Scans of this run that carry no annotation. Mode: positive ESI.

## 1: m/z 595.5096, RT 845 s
major: 595.508 | minor: 184.890 / 278.257 / 355.233 / 511.285 / 540.453 / 556.316 / 592.475 / 593.397 / 593.486

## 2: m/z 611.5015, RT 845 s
major: 609.485 / 611.504 | minor: 217.084 / 282.312 / 328.199 / 569.474 / 569.508 / 608.477 / 608.664 / 609.675

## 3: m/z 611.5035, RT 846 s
major: 608.476 / 609.485 / 611.504 | minor: 149.134 / 223.135 / 282.326 / 330.253 / 608.665 / 609.372 / 609.683

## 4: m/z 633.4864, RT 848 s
major: 330.250 / 631.469 / 631.526 / 633.483 | minor: 135.121 / 223.130 / 329.253 / 331.265 / 565.458 / 630.522

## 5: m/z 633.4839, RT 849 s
major: 630.503 / 631.477 / 631.527 / 633.484 | minor: 241.112 / 328.240 / 330.253 / 566.463 / 629.507 / 630.563

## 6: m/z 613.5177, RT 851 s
major: 610.495 / 611.504 / 613.522 | minor: 173.132 / 223.132 / 304.245 / 404.371 / 471.379 / 598.528 / 610.359

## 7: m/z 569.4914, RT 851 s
major: 567.475 / 569.492 | minor: 183.007 / 282.277 / 283.295 / 511.373 / 512.412 / 566.459 / 567.385 / 567.648

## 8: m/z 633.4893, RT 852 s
major: 631.535 / 633.485 | minor: 101.065 / 226.954 / 330.254 / 563.440 / 615.534 / 617.553 / 630.513 / 631.464

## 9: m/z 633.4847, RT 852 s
major: 631.462 / 631.531 / 633.481 | minor: 226.947 / 307.266 / 324.204 / 565.476 / 566.467 / 630.520 / 631.397

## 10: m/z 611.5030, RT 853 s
major: 609.485 / 611.502 | minor: 250.261 / 283.319 / 347.719 / 608.463 / 608.677 / 609.131 / 609.561 / 609.682

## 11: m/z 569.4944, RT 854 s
major: 567.475 / 569.493 | minor: 137.112 / 375.379 / 500.471 / 510.387 / 520.574 / 566.459 / 566.550 / 566.624

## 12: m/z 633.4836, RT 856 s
major: 631.526 / 633.485 | minor: 227.104 / 241.117 / 324.193 / 330.256 / 565.455 / 566.463 / 630.513 / 631.461

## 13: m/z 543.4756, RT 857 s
major: 543.478 | minor: 161.093 / 229.240 / 417.416 / 485.122 / 501.274 / 501.989 / 540.288 / 540.527 / 541.460

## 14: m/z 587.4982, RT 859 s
major: 587.502 | minor: 165.172 / 263.163 / 427.356 / 462.456 / 546.386 / 571.487 / 572.508 / 573.512 / 585.477

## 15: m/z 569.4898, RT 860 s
major: 569.492 | minor: 158.963 / 273.290 / 282.272 / 363.070 / 467.880 / 566.396 / 566.458 / 566.619 / 567.482

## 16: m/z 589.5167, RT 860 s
major: 587.501 / 589.521 | minor: 95.084 / 145.107 / 307.260 / 336.939 / 403.352 / 405.361 / 571.497 / 586.484

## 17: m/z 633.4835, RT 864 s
major: 633.483 | minor: 227.103 / 241.116 / 267.136 / 326.222 / 330.253 / 565.453 / 629.511 / 631.473 / 631.525

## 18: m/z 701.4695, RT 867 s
major: 633.480 / 634.483 / 701.463 | minor: 226.948 / 241.116 / 324.203 / 453.298 / 631.462 / 635.486 / 699.556

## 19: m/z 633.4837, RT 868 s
major: 633.481 | minor: 226.946 / 227.099 / 267.131 / 324.208 / 565.458 / 630.510 / 631.342 / 631.465 / 631.525

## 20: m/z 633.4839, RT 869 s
major: 633.483 | minor: 227.101 / 241.119 / 267.130 / 324.203 / 326.217 / 565.462 / 630.516 / 631.473 / 631.530

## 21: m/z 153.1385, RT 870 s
major: 153.139 | minor: 111.092

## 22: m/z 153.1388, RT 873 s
major: 153.140 | minor: 152.120 / 153.102

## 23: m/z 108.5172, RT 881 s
major: 87.004 / 96.008 / 97.009 / 98.010 / 99.944 / 100.015 / 106.014 / 106.048

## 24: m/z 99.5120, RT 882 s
major: 88.004 / 97.010 | minor: 74.938 / 79.000 / 87.005 / 89.004 / 92.945 / 96.987 / 97.068 / 98.006

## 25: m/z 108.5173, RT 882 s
major: 78.000 / 87.007 / 88.003 / 96.006 / 97.949 / 98.014 / 100.014 / 106.014 | minor: 85.943 / 105.017

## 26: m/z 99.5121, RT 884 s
major: 87.003 / 88.003 / 96.008 / 97.009 | minor: 77.998 / 78.999 / 84.997 / 90.948 / 93.004 / 98.007

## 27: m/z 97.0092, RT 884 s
major: 86.008 / 87.003 / 95.011 | minor: 85.006 / 90.946 / 94.008 / 97.011

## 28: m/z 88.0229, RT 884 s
major: 77.998 / 85.004 / 86.006 | minor: 82.997 / 84.001

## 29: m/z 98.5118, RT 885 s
major: 87.004 / 96.009 | minor: 77.999 / 82.996 / 86.006 / 88.007 / 90.946 / 95.012 / 97.010

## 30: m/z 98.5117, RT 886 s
major: 87.004 / 96.009 | minor: 77.998 / 82.996 / 86.007 / 88.002 / 90.946 / 95.011 / 97.009

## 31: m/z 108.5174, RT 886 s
major: 86.005 / 87.004 / 96.009 | minor: 76.999 / 77.999 / 82.995 / 90.947 / 95.011 / 99.013 / 105.015

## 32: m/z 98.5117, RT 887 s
major: 87.004 / 96.009 | minor: 77.999 / 86.006 / 88.002 / 90.946 / 95.011 / 97.010

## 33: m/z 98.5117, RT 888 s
major: 87.004 / 96.009 | minor: 77.000 / 77.998 / 86.005 / 87.115 / 88.005 / 90.947 / 95.011 / 97.010

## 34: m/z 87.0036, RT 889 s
major: 77.000

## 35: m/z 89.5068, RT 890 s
major: 87.004 | minor: 77.998 / 86.006

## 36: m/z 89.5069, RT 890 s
major: 87.004 | minor: 77.997 / 86.006

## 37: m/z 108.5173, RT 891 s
major: 87.004 / 96.009 | minor: 77.000 / 86.006 / 95.011 / 97.853 / 98.013 / 99.013 / 105.013

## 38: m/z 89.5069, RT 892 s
major: 87.004 | minor: 77.998 / 86.006

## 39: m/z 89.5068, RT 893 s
major: 87.004 | minor: 77.999 / 82.997 / 86.006

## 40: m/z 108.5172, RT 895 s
major: 87.004 / 96.009 | minor: 77.997 / 86.007 / 95.012 / 98.017 / 99.948 / 104.015 / 105.012

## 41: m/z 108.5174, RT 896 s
major: 77.999 / 86.006 / 87.004 / 96.009 | minor: 81.998 / 95.010 / 98.013 / 99.012 / 99.947 / 105.018

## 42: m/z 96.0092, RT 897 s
major: 86.006 / 87.005 / 96.010 | minor: 77.001 / 77.999 / 90.950

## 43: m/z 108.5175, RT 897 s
major: 87.004 / 96.009 | minor: 77.999 / 86.007 / 88.004 / 90.945 / 95.012 / 97.010 / 99.948 / 105.017

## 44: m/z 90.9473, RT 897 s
major: 87.004 | minor: 79.018 / 81.938 / 87.951 / 88.003 / 90.946

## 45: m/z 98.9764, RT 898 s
major: 87.004 / 96.009 | minor: 77.999 / 86.007 / 88.005 / 90.945 / 95.013 / 97.009

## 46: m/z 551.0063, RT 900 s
major: 526.986 / 527.486 / 527.998 / 536.989 | minor: 115.965 / 133.971 / 247.931 / 250.918 / 510.108 / 532.515

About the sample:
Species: Mus musculus
MS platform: maXis
Preparation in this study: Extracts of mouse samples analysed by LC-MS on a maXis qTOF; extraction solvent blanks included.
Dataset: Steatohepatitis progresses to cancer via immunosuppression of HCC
